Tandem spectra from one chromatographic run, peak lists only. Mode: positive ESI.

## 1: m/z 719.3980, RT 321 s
102.060=56.9
115.090=100.0
116.095=7.2
125.129=5.1
144.072=5.4
169.142=10.7
185.096=6.4
187.142=16.7
198.126=19.1
203.103=7.0
205.197=7.1
223.206=12.8
226.117=85.4
227.119=11.9
231.095=8.9
240.232=34.1
241.236=11.5
268.125=5.8
324.254=10.7
327.161=12.4
330.160=5.9
342.261=32.0
343.267=7.8
352.244=7.6
370.258=46.3
437.190=5.0
484.337=4.9
485.266=5.2
506.321=20.6
526.252=8.9
534.761=7.5
535.266=6.3
535.775=6.9
658.888=4.9
710.384=7.6
719.404=21.9

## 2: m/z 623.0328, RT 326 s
125.995=5.3
267.941=3.1
269.937=5.2
287.947=4.6
289.942=7.0
290.929=3.6
291.940=4.6
292.923=3.0
329.954=4.6
331.954=12.2
333.945=3.8
351.959=9.5
353.956=5.2
373.965=4.3
391.973=3.0
393.969=21.1
395.965=5.0
413.975=15.3
415.971=12.9
455.986=20.4
457.982=5.1
475.992=25.8
477.989=37.8
478.982=4.0
494.002=3.2
540.006=100.0
541.008=10.7
558.017=34.7
559.020=4.1
623.031=82.3

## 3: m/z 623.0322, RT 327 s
269.937=4.7
287.946=4.1
289.943=6.6
290.926=3.6
291.938=3.9
324.288=3.7
329.953=3.8
331.953=12.7
351.958=7.2
352.945=3.7
353.952=4.7
373.964=4.5
393.971=19.6
395.962=4.4
413.977=12.8
415.972=12.6
455.988=17.4
457.982=5.3
475.994=20.9
477.989=44.1
478.989=5.5
540.006=100.0
541.009=13.6
558.016=35.6
623.033=99.4

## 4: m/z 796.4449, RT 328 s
101.077=7.4
102.059=14.4
115.086=18.7
177.104=7.8
182.128=4.9
187.154=5.4
198.126=21.4
213.090=5.2
226.120=100.0
227.126=8.9
244.138=9.3
245.126=5.1
254.239=4.8
259.124=6.7
283.136=4.8
289.018=6.0
305.129=5.5
309.123=5.0
309.153=11.6
327.168=12.9
330.166=10.4
384.282=13.7
398.208=6.7
468.112=5.4
580.322=6.5
606.321=6.4
622.034=13.7
654.358=5.2
685.310=4.9
717.999=5.1
729.935=7.0
729.973=6.3
730.405=4.8
731.916=5.8
779.388=5.0
796.442=9.9

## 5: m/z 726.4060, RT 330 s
102.059=77.0
115.090=100.0
144.069=11.5
171.078=6.1
172.069=7.1
187.146=7.0
198.125=12.1
203.118=7.4
205.077=6.1
209.109=7.8
212.104=11.0
219.200=6.0
226.119=91.6
254.246=45.8
255.251=11.8
267.121=6.2
268.127=12.3
327.165=12.0
338.270=16.7
346.333=22.2
356.270=35.6
357.281=20.8
368.319=7.6
384.281=37.1
386.280=8.3
459.275=6.1
498.355=8.3
520.338=14.0
521.333=8.8
526.259=6.9
526.782=6.9
534.770=21.6
558.285=6.7
575.335=9.3
661.408=6.9
726.401=35.2

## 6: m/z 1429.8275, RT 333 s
115.088=14.9
169.136=10.7
201.124=7.8
212.106=8.2
215.144=9.4
226.117=48.0
230.119=11.1
231.101=7.4
309.154=11.3
327.167=18.7
328.165=7.6
350.206=12.2
384.279=13.5
461.240=8.1
558.297=14.3
559.296=7.7
575.320=15.5
576.328=9.0
607.302=8.0
643.406=7.6
682.361=8.6
833.416=14.9
834.423=8.0
904.476=19.3
915.457=11.1
932.476=45.6
933.483=27.2
934.475=9.2
1046.556=18.1
1047.558=17.6
1082.668=9.5
1330.785=12.7
1332.766=7.4
1411.803=13.2
1412.827=7.7
1429.832=100.0

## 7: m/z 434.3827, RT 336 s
98.105=3.3
132.107=6.4
146.116=5.5
184.987=3.6
201.155=3.4
220.909=3.3
240.269=9.2
284.240=3.3
284.293=100.0
285.294=13.2
328.286=4.5
328.319=39.3
329.320=8.5
331.221=3.8
372.345=12.3
379.008=3.3
416.383=7.8
417.378=4.0
434.378=52.6

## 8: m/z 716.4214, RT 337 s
102.061=18.3
115.092=36.0
169.135=11.5
187.145=18.1
195.002=12.4
198.127=15.1
203.102=9.9
212.104=10.3
226.119=100.0
227.119=15.0
233.152=31.2
265.116=8.7
268.271=6.9
299.160=6.7
300.161=7.0
309.156=9.4
310.135=6.8
327.165=26.6
356.283=9.1
361.212=8.7
368.282=8.7
370.300=10.9
384.273=13.2
394.156=8.7
440.251=8.2
441.245=13.6
458.259=40.3
459.264=14.3
482.353=11.0
538.265=7.7
558.289=7.4
590.295=9.8
607.268=9.3
607.307=11.0
608.320=10.8
659.342=6.6

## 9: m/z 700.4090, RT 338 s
102.057=9.9
115.090=46.7
142.126=10.5
181.101=4.6
183.112=6.2
185.102=4.7
187.146=7.8
197.127=4.3
198.124=23.5
209.093=4.6
212.103=6.4
226.119=100.0
227.116=13.3
231.095=20.9
244.122=5.0
309.158=9.8
310.140=8.4
312.148=6.3
326.266=5.3
327.164=13.9
330.167=6.2
341.159=4.6
346.974=4.4
354.261=26.7
368.309=4.9
419.232=4.7
440.260=4.4
450.333=4.5
471.001=4.5
559.284=4.8
575.319=9.3
576.314=6.2
589.284=4.8
644.004=13.7
687.369=4.9
691.916=5.0

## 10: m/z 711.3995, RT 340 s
98.068=7.6
102.058=74.7
103.062=10.1
115.090=100.0
116.096=13.1
188.147=8.0
198.128=12.2
203.105=10.8
215.135=9.9
225.216=7.1
226.118=80.3
227.122=25.5
231.095=8.8
326.271=17.9
354.265=45.7
355.266=14.9
377.218=7.0
422.240=7.1
449.927=7.3
457.238=6.9
468.308=8.0
468.342=15.0
490.322=21.4
491.321=7.3
526.758=14.3
534.772=11.6
535.271=7.0
535.772=10.0
558.311=10.8
559.288=7.3
607.307=9.3
622.024=9.7
661.855=9.5
700.407=8.0
702.403=9.9
711.408=21.9

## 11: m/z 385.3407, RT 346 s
105.076=3.9
112.082=4.8
129.107=37.5
130.089=100.0
131.096=11.4
133.070=4.1
147.115=41.3
148.117=4.5
163.040=3.4
256.267=6.5
323.309=3.2
349.327=3.5
367.335=3.6
385.340=26.4

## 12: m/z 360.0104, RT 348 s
95.092=7.6
98.979=11.7
102.094=11.8
131.999=10.0
132.104=13.4
180.938=7.3
180.986=6.5
202.115=6.7
203.057=7.6
212.232=6.5
243.864=7.0
243.961=6.7
249.105=7.0
255.273=8.7
256.265=10.6
262.844=6.4
263.109=6.4
270.882=6.4
298.268=19.0
298.309=100.0
299.313=22.9
300.292=21.8
301.302=6.9
324.253=6.9
331.959=7.2
339.006=8.9
343.339=8.5

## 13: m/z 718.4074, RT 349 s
102.059=34.4
115.088=76.5
135.087=6.2
141.103=5.8
153.090=6.3
169.137=9.2
187.144=7.5
195.007=16.3
198.124=15.5
212.087=6.2
226.119=100.0
227.119=14.1
231.099=9.1
244.121=14.1
254.257=9.0
282.277=6.4
309.150=10.8
340.287=9.5
368.275=26.9
369.277=23.4
394.292=6.3
419.239=6.2
440.262=6.1
469.729=6.0
482.365=10.8
504.342=23.8
534.772=6.8
534.802=7.5
535.783=6.0
544.276=6.5
557.862=7.0
575.321=9.4
590.806=6.7
622.039=7.0
708.360=9.2
718.406=22.9

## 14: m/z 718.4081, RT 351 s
102.059=68.2
115.089=100.0
185.092=6.4
187.144=11.5
198.125=20.7
209.091=8.4
226.118=85.0
227.121=13.5
231.095=8.0
309.162=5.6
327.166=16.3
340.285=11.3
367.300=5.9
368.277=75.2
369.287=13.8
370.289=5.4
419.231=8.8
420.239=6.7
440.238=5.6
464.345=7.5
482.356=5.8
504.338=31.0
505.345=13.8
526.255=22.6
526.754=11.2
527.773=5.7
534.769=25.1
535.270=15.3
558.302=7.9
607.789=5.4
629.289=5.3
707.412=13.0
707.909=5.2
709.897=9.1
710.398=7.8
718.415=77.9

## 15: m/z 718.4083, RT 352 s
102.059=61.1
103.059=4.9
115.090=100.0
116.096=7.7
169.134=10.4
185.092=5.0
187.145=14.1
198.122=16.2
226.120=76.1
227.116=7.9
231.093=6.3
239.231=4.8
309.156=5.3
327.165=16.6
340.284=8.3
341.283=7.2
368.272=40.8
369.281=15.4
464.338=5.8
465.347=5.3
504.333=24.0
505.341=10.8
523.790=10.2
524.289=4.9
526.260=12.4
526.751=6.0
527.268=6.0
534.772=11.3
535.271=13.3
535.766=5.0
542.758=5.2
543.269=4.8
704.905=4.5
709.412=5.2
710.403=5.2
718.410=42.9

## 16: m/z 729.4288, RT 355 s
102.059=23.8
115.090=47.2
169.134=12.1
187.146=14.4
198.122=23.5
203.102=5.2
226.118=100.0
227.122=15.3
230.115=5.6
231.097=30.6
244.128=6.2
265.252=8.0
282.279=29.1
283.283=5.2
299.169=6.5
300.293=5.1
309.160=10.6
327.164=24.0
330.165=5.7
384.309=22.7
385.311=6.6
394.292=10.5
395.298=5.1
412.304=42.0
413.308=15.0
523.777=16.4
524.283=13.8
526.386=6.2
527.390=5.1
558.294=10.1
575.314=10.7
590.277=5.3
607.307=7.6
720.425=9.9
720.926=5.4
729.434=15.2

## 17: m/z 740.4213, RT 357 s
102.060=79.8
115.090=74.2
116.089=5.2
121.105=9.3
141.074=5.8
169.134=16.1
180.938=5.3
181.099=7.7
187.146=23.9
195.097=5.3
198.120=8.7
201.132=6.0
209.087=6.5
226.117=100.0
227.124=8.0
229.127=6.2
244.071=6.4
244.126=9.0
265.245=5.9
268.127=7.1
282.277=56.4
283.288=6.0
327.162=6.5
330.172=8.8
384.309=34.9
385.320=5.3
394.290=8.8
412.304=44.7
413.313=11.1
513.270=5.6
526.251=8.6
535.263=6.4
548.368=22.5
622.037=5.6
684.373=5.8
740.426=14.2

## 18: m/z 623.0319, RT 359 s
125.993=4.4
245.938=3.9
248.980=3.8
269.935=5.3
287.944=4.7
289.941=5.9
290.927=4.9
291.937=4.5
309.950=3.8
329.955=3.6
331.953=13.5
333.949=4.7
351.959=10.4
353.955=4.5
391.971=3.6
393.970=25.0
411.976=4.2
413.977=12.5
415.973=12.8
416.959=3.8
455.986=21.9
457.983=7.7
475.992=22.4
477.988=39.0
478.991=5.2
540.006=99.5
541.009=12.2
558.017=38.5
559.017=4.2
623.031=100.0

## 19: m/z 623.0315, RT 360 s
125.994=4.5
269.939=4.1
274.930=3.5
287.946=4.4
289.943=7.4
290.928=3.6
291.938=5.1
311.946=5.1
329.958=3.9
331.952=15.0
333.947=4.0
351.959=10.5
353.953=5.2
371.967=3.3
373.964=3.8
391.974=5.3
393.969=24.6
395.964=3.6
411.983=3.3
413.976=16.3
415.973=18.9
455.987=20.0
457.984=8.8
475.993=21.8
476.999=3.6
477.989=40.4
478.986=4.6
540.006=100.0
541.007=12.5
558.017=31.5
559.016=4.4
623.033=88.5

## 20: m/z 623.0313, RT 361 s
204.976=3.2
245.937=3.1
269.937=5.3
287.949=3.9
289.942=6.7
290.926=5.0
291.939=4.2
329.957=3.4
331.953=13.3
333.948=3.7
351.958=8.5
352.943=3.8
353.955=4.6
373.965=3.2
391.974=3.1
393.969=25.4
395.968=5.5
413.976=12.6
415.970=14.5
455.987=19.6
457.981=6.0
475.993=23.1
477.987=39.4
478.985=4.5
540.006=100.0
541.007=10.2
558.015=30.8
559.020=4.1
623.032=82.2

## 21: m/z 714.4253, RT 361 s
101.076=8.6
102.059=25.4
115.091=61.0
169.136=13.3
171.120=8.1
187.145=24.4
195.005=6.6
198.125=29.1
202.119=7.3
212.108=7.2
213.088=7.1
226.121=100.0
227.117=6.2
230.110=7.1
231.096=25.9
254.246=6.5
280.165=8.7
309.151=21.1
319.222=6.7
325.185=7.2
327.170=18.2
330.170=11.5
354.296=10.4
355.302=6.8
382.291=30.2
440.259=9.9
461.234=12.5
496.376=8.1
523.776=8.4
524.269=8.3
558.299=9.1
559.303=9.4
575.328=9.8
576.313=7.4
607.307=8.9
686.359=6.9

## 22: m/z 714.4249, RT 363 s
102.060=19.7
103.067=4.4
115.089=52.2
157.061=6.0
169.134=13.2
187.145=15.1
198.123=29.9
203.101=6.6
212.104=8.0
215.137=7.6
226.119=100.0
227.125=20.7
229.119=5.7
230.117=8.4
231.095=26.1
283.139=5.3
309.152=12.6
310.157=4.8
327.164=20.3
330.164=11.7
330.333=9.3
331.170=5.1
350.207=4.9
354.298=7.8
382.293=52.3
383.297=16.5
461.241=5.0
496.377=11.3
497.377=4.7
515.278=4.8
524.286=4.9
558.289=14.3
559.295=5.4
575.322=14.6
607.299=4.5
714.415=5.6

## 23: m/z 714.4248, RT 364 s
95.091=4.4
102.060=14.5
115.089=45.4
116.093=8.7
169.136=9.6
185.090=8.3
187.146=20.6
195.005=4.9
198.123=23.8
201.125=6.3
203.105=4.3
213.088=4.9
226.118=100.0
227.118=18.2
229.114=6.6
231.097=31.0
232.107=4.9
244.133=5.0
299.169=6.3
309.155=12.7
327.166=18.0
330.162=7.8
330.334=7.8
354.300=4.9
382.293=39.0
383.301=13.0
384.315=5.2
440.242=4.8
496.369=5.0
514.771=4.5
524.274=5.0
549.850=4.5
558.288=7.3
575.318=6.0
589.287=6.2
687.331=5.2

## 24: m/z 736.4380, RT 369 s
101.077=6.5
102.057=22.2
115.090=57.9
168.066=6.6
169.134=6.6
170.143=5.8
185.089=5.5
187.144=20.1
198.122=22.4
201.126=8.3
226.119=100.0
227.124=15.6
231.099=18.2
279.259=5.0
296.301=13.2
297.305=6.3
308.157=5.0
309.153=7.0
310.138=6.3
327.163=21.4
330.165=13.8
350.205=7.6
381.317=5.3
398.326=20.6
399.334=4.9
426.228=5.4
426.319=28.7
427.333=7.9
461.242=6.8
493.234=6.1
523.781=5.4
540.406=6.2
558.299=7.7
559.304=11.2
575.327=7.8
607.310=6.8

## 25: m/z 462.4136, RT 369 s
120.069=6.5
127.041=5.0
132.109=5.3
146.121=8.7
176.131=20.8
190.145=12.0
194.030=6.6
211.107=4.9
228.928=6.4
257.927=5.0
261.029=5.7
268.297=5.2
275.108=6.1
294.322=8.6
312.322=15.8
342.191=6.8
353.943=5.2
356.348=100.0
357.354=39.2
400.375=67.9
401.378=12.2
402.351=5.1
432.221=6.2
444.402=5.4
462.412=80.4

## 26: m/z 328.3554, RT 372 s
100.082=31.8
102.099=6.5
106.055=10.2
106.090=23.2
109.053=7.9
121.050=6.1
123.085=8.0
137.132=6.5
155.035=7.3
156.002=5.7
175.031=9.0
192.086=6.4
209.081=7.1
212.239=10.9
230.248=95.9
231.197=7.4
231.247=19.3
259.127=7.1
268.296=18.7
274.834=5.8
277.131=6.3
286.311=11.6
304.273=6.3
310.311=100.0
311.312=32.0
312.324=65.7
324.875=6.4
326.335=8.0
328.353=18.4

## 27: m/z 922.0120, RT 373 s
99.050=4.3
175.984=2.8
195.105=2.9
201.903=4.6
217.114=2.9
243.108=3.3
249.188=4.7
293.201=3.4
298.997=2.9
299.166=5.4
315.070=4.5
334.051=3.2
422.995=2.7
582.592=2.8
644.016=38.5
645.006=3.9
683.325=3.1
790.011=3.4
900.287=3.3
922.016=100.0

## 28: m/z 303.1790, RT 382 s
121.016=5.6
137.011=8.1
153.004=7.5
154.008=3.2
155.021=32.9
171.015=100.0
172.012=13.0
173.016=5.8
219.087=4.4
221.102=9.0
237.098=14.6
284.292=3.3

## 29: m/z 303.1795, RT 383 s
121.016=14.5
137.011=10.0
153.006=3.3
155.020=39.7
156.020=4.4
157.003=3.7
171.016=100.0
172.015=11.6
173.016=5.6
203.091=4.4
221.109=5.6
237.096=13.2

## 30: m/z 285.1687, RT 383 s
95.055=4.3
107.089=3.6
119.005=3.3
121.017=9.2
122.017=3.6
123.000=4.5
136.994=3.4
137.013=6.7
138.992=3.7
139.026=5.5
153.010=10.6
155.022=36.1
156.020=3.4
157.006=12.4
170.943=3.3
171.015=100.0
172.016=19.6
173.013=9.2
173.992=4.2
181.018=3.7
183.073=3.7
194.031=4.1
219.096=3.4
225.029=3.6
233.072=3.9
237.094=8.1

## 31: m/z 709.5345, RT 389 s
142.050=15.0
168.054=3.2
223.116=3.1
226.122=3.1
289.080=3.0
345.229=3.0
360.223=3.1
366.260=100.0
367.261=22.2
388.242=6.2
390.207=3.0
537.493=5.0
572.282=3.1

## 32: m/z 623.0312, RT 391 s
125.993=3.3
204.971=4.2
245.935=3.7
247.932=3.6
248.979=3.3
267.943=3.3
269.936=4.5
287.949=4.4
289.941=7.6
290.926=5.2
291.936=4.8
309.955=4.4
311.947=3.7
329.962=4.2
331.954=15.7
333.947=6.9
351.961=9.7
352.945=4.4
353.957=5.7
373.962=3.6
391.973=3.7
393.970=24.7
395.962=4.4
413.975=13.4
415.972=16.4
455.986=21.8
457.986=7.7
475.993=25.0
477.988=45.4
478.985=6.1
540.006=100.0
541.008=12.4
558.017=35.4
559.017=6.1
623.032=91.1

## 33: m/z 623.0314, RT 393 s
125.995=3.4
245.936=4.2
247.931=3.7
267.941=3.8
269.935=5.2
287.947=4.3
289.943=7.8
290.927=4.2
291.938=4.8
311.945=3.5
329.958=3.5
331.953=12.3
333.948=3.7
349.961=3.4
351.959=7.9
352.944=3.8
353.951=4.9
354.939=3.3
371.965=3.4
373.963=3.7
393.970=23.4
395.968=4.7
411.979=3.9
413.975=15.5
415.972=16.3
455.986=18.1
457.981=9.2
475.991=25.8
477.989=41.8
478.987=3.8
540.005=100.0
541.007=14.0
558.015=36.3
559.017=4.4
623.032=91.9

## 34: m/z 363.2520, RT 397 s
95.093=54.4
106.059=19.1
106.092=13.8
128.034=22.6
132.103=15.7
135.103=13.8
145.051=17.3
189.018=13.8
197.086=14.3
256.262=28.1
257.119=14.1
264.265=21.9
276.890=20.3
282.075=12.7
283.246=12.7
300.284=19.8
320.220=13.1
324.366=14.3
326.237=100.0
338.241=34.8
341.234=14.3
343.036=13.1
344.251=67.0
346.084=13.6
348.246=36.9
352.212=38.5
353.227=12.4
356.241=91.7
357.237=16.4
360.368=19.1
361.285=16.4

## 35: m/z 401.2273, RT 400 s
102.094=6.5
314.341=3.3
340.356=100.0
341.359=18.4
384.381=7.1
401.228=4.5

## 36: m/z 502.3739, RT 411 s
133.107=3.5
200.202=100.0
201.202=7.9
319.107=9.4
375.171=15.7
431.236=4.7
502.374=25.0

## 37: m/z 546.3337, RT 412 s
263.044=12.0
319.108=47.3
320.111=9.1
375.171=100.0
376.173=20.4
377.175=3.0
393.183=5.1
431.233=21.2
432.234=5.7
487.294=6.1
509.283=3.0

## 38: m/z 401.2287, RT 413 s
95.091=2.0
102.061=4.0
102.097=2.2
115.966=2.7
116.975=4.6
117.962=2.0
130.055=1.9
131.058=1.7
133.975=3.8
148.061=4.6
150.111=1.7
151.983=2.1
155.979=1.8
178.012=2.1
190.961=2.0
216.036=2.8
240.891=1.7
253.141=19.5
257.098=2.4
263.000=1.7
283.267=5.6
285.079=1.7
295.038=1.8
309.973=1.7
318.231=1.8
338.336=3.4
340.354=6.5
353.964=1.8
359.227=1.8
382.350=2.0
397.968=2.8
399.220=2.2
401.228=100.0

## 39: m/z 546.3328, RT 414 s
263.049=11.0
319.108=33.1
320.113=6.5
375.171=100.0
376.174=24.8
431.233=17.7
432.240=4.9
487.292=6.4

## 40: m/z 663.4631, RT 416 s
111.120=0.5
123.121=0.5
152.061=0.5
178.126=1.8
179.095=0.8
192.056=0.5
226.225=0.7
252.008=0.6
253.143=0.6
254.240=0.7
299.258=1.1
305.085=0.5
312.283=0.5
320.103=0.6
364.263=0.6
379.206=0.6
390.270=0.5
504.709=0.6
507.270=1.1
509.450=0.5
523.475=6.9
524.473=2.1
524.734=0.6
525.474=0.8
605.423=0.6
608.202=0.5
622.046=0.9
663.465=100.0

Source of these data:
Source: Bacillus subtilis
Instrument: maXis
Study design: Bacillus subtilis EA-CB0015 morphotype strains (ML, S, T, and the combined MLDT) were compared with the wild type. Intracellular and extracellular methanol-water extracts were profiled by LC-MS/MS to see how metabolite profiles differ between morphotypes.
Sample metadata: strain: EA-CB0015; genotype: morphotype ML
Dataset: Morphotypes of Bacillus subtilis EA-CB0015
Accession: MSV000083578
